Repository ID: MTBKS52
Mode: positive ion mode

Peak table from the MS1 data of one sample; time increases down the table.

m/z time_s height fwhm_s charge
157.081 1018 7.7e1 16 -
619.583 1018 6.5e1 4 -
658.605 1018 6.0e1 3 -
642.583 1018 5.7e1 4 -
656.589 1018 5.4e1 4 -
615.551 1018 4.9e1 6 -
691.679 1018 3.0e1 4 -
143.066 1018 2.6e1 19 -
530.815 1018 1.3e1 5 -
617.554 1018 5.6e1 4 -
700.650 1018 4.5e1 5 -
546.483 1018 4.1e1 3 -
734.746 1018 4.1e1 5 -
528.541 1018 2.8e1 4 -
542.549 1018 2.5e1 3 -
500.513 1018 1.7e1 3 -
621.606 1019 6.0e1 2 -
498.899 1019 4.7e1 13 -
657.602 1019 3.6e1 5 -
326.874 1019 1.9e1 5 -
624.627 1019 5.8e1 5 -
534.499 1019 5.7e1 3 -
278.205 1019 3.9e1 3 -
670.611 1019 3.5e1 3 -
243.938 1019 2.0e1 3 -
511.502 1019 1.8e1 4 -
703.531 1020 2.2e1 3 -
146.976 1020 3.4e1 5 -
906.808 1020 1.8e1 4 -
240.231 1021 6.5e1 4 -
376.309 1021 5.8e1 3 -
267.175 1021 4.6e1 5 -
198.182 1021 4.4e1 3 -
391.279 1021 2.1e1 6 -
721.702 1021 1.7e1 4 -
226.209 1021 5.0e1 4 -
284.181 1022 7.7e1 5 -
634.865 1022 4.4e1 2 -
770.818 1022 4.2e1 10 -
686.438 1022 3.9e1 6 -
673.871 1022 1.6e1 6 -
567.557 1023 5.6e1 7 -
575.399 1023 2.5e1 3 -
906.796 1023 1.9e1 3 -
652.647 1023 7.0e1 10 -
570.479 1023 2.3e1 7 -
144.982 1024 7.5e1 13 -
508.474 1024 5.2e1 8 -
544.466 1024 3.4e1 9 -
498.499 1024 3.1e1 4 -
555.434 1024 1.5e1 5 -
630.577 1024 8.0e1 4 -
534.489 1024 7.2e1 7 -
510.497 1024 6.1e1 6 -
663.652 1024 5.4e1 4 -
496.470 1024 5.1e1 6 -
597.608 1024 4.7e1 9 -
728.688 1024 3.9e1 5 -
597.487 1024 2.6e1 7 -
516.454 1024 2.3e1 4 -
540.544 1025 7.9e1 5 -
551.525 1025 6.1e1 6 -
584.590 1025 6.0e1 8 -
667.665 1025 4.6e1 6 -
146.980 1025 3.9e1 29 -
521.469 1025 3.5e1 3 -
480.436 1025 2.6e1 8 -
754.711 1025 2.0e1 3 -
642.582 1025 8.1e1 12 -
566.883 1025 6.4e1 8 -
512.513 1025 5.7e1 3 -
766.723 1025 2.6e1 5 -
694.485 1025 2.4e1 4 -
741.852 1025 2.2e1 7 -
186.141 1025 1.8e1 5 -
658.615 1026 8.1e1 12 -
567.549 1026 8.1e1 4 -
540.528 1026 7.7e1 4 -
621.601 1026 7.5e1 7 -
598.592 1026 6.0e1 5 -
694.707 1026 5.9e1 5 -
659.607 1026 5.1e1 6 -
355.275 1026 2.5e1 6 -
701.662 1026 2.3e1 5 -
466.432 1026 2.1e1 5 -
708.472 1026 2.0e1 3 -
243.935 1026 2.0e1 6 -
143.068 1026 1.9e1 3 -
477.404 1026 1.6e1 6 -
631.582 1026 7.8e1 12 -
634.870 1026 5.9e1 3 -
157.081 1026 5.4e1 3 -
520.480 1026 5.4e1 4 -
508.477 1026 5.3e1 17 1
542.547 1026 4.9e1 6 -
401.926 1026 2.1e1 4 -
672.622 1027 7.5e1 7 -
680.683 1027 5.4e1 6 -
730.690 1027 4.1e1 3 -
146.978 1027 3.9e1 11 -
547.489 1027 3.5e1 5 -
583.863 1027 2.6e1 6 -
702.668 1027 6.7e1 14 -
615.531 1027 5.2e1 4 -
730.701 1027 4.9e1 5 -
770.834 1027 4.8e1 10 -
743.716 1027 1.9e1 6 -
485.347 1027 1.8e1 4 -
553.537 1028 7.4e1 17 -
716.692 1028 5.8e1 9 -
587.518 1028 4.4e1 8 -
559.483 1028 4.1e1 12 -
732.719 1028 4.0e1 6 -
772.730 1028 3.1e1 5 -
681.715 1028 2.6e1 3 -
692.677 1028 7.2e1 6 -
586.524 1028 6.3e1 6 -
551.518 1028 6.3e1 7 -
656.602 1028 6.2e1 8 -
643.577 1028 5.9e1 12 -
651.650 1028 5.8e1 12 -
520.469 1028 5.0e1 4 -
393.289 1028 4.4e1 10 -
523.489 1028 4.2e1 7 -
469.925 1028 3.7e1 6 -
555.562 1028 3.6e1 6 -
514.523 1028 3.2e1 13 -
527.524 1028 3.1e1 4 -
103.955 1028 2.3e1 31 -
519.449 1028 2.1e1 4 -
652.658 1029 8.1e1 3 -
603.546 1029 7.3e1 19 -
589.530 1029 6.5e1 7 -
569.564 1029 5.7e1 11 -
570.582 1029 5.1e1 9 -
613.537 1029 4.5e1 3 -
498.497 1029 3.9e1 10 -
701.650 1029 3.9e1 6 -
482.458 1029 3.0e1 7 -
368.378 1029 2.9e1 5 -
663.641 1029 6.3e1 7 -
657.587 1029 5.2e1 5 -
572.499 1029 4.8e1 6 -
627.539 1029 4.7e1 6 -
714.669 1029 4.6e1 5 -
545.465 1029 3.6e1 4 -
362.921 1030 8.1e1 13 -
567.555 1030 8.1e1 3 -
526.520 1030 7.8e1 39 -
591.551 1030 7.8e1 20 -
634.865 1030 5.8e1 8 -
601.525 1030 5.4e1 7 -
525.506 1030 5.0e1 9 -
698.640 1030 4.7e1 5 -
547.477 1030 3.8e1 6 -
809.840 1030 1.9e1 4 -
737.762 1030 1.5e1 5 -
649.620 1030 8.0e1 5 -
647.620 1030 6.8e1 4 -
600.533 1030 6.0e1 11 -
575.514 1030 5.4e1 4 -
613.527 1030 4.2e1 10 -
393.296 1030 3.9e1 14 -
742.699 1030 2.9e1 3 -
673.890 1030 2.3e1 5 -
740.702 1030 2.3e1 3 -
186.145 1030 2.1e1 4 -
609.596 1031 7.9e1 18 -
560.507 1031 7.1e1 8 -
589.538 1031 6.3e1 5 -
656.594 1031 5.9e1 10 -
573.503 1031 5.0e1 8 -
691.678 1031 3.9e1 4 -
669.584 1031 3.3e1 5 -
752.701 1031 2.1e1 5 -
819.750 1031 2.0e1 5 -
652.649 1032 8.2e1 3 -
617.565 1032 7.4e1 14 -
615.543 1032 5.8e1 5 -
520.480 1032 5.7e1 6 -
487.353 1032 5.3e1 10 -
531.404 1032 5.2e1 5 -
731.705 1032 3.7e1 3 -
513.512 1032 2.6e1 10 -
637.629 1032 7.1e1 4 -
558.489 1032 5.3e1 6 -
443.327 1032 4.0e1 6 -
619.441 1032 3.1e1 5 -
877.799 1032 1.7e1 3 -
672.616 1033 7.7e1 9 -
684.625 1033 5.8e1 13 -
679.661 1033 5.7e1 4 -
511.493 1033 4.2e1 9 -
518.455 1033 4.0e1 12 -
715.696 1033 2.8e1 5 -
629.563 1033 6.4e1 12 -
682.617 1033 4.3e1 9 -
561.511 1033 4.3e1 5 -
506.460 1033 4.3e1 26 -
746.714 1033 3.1e1 5 -
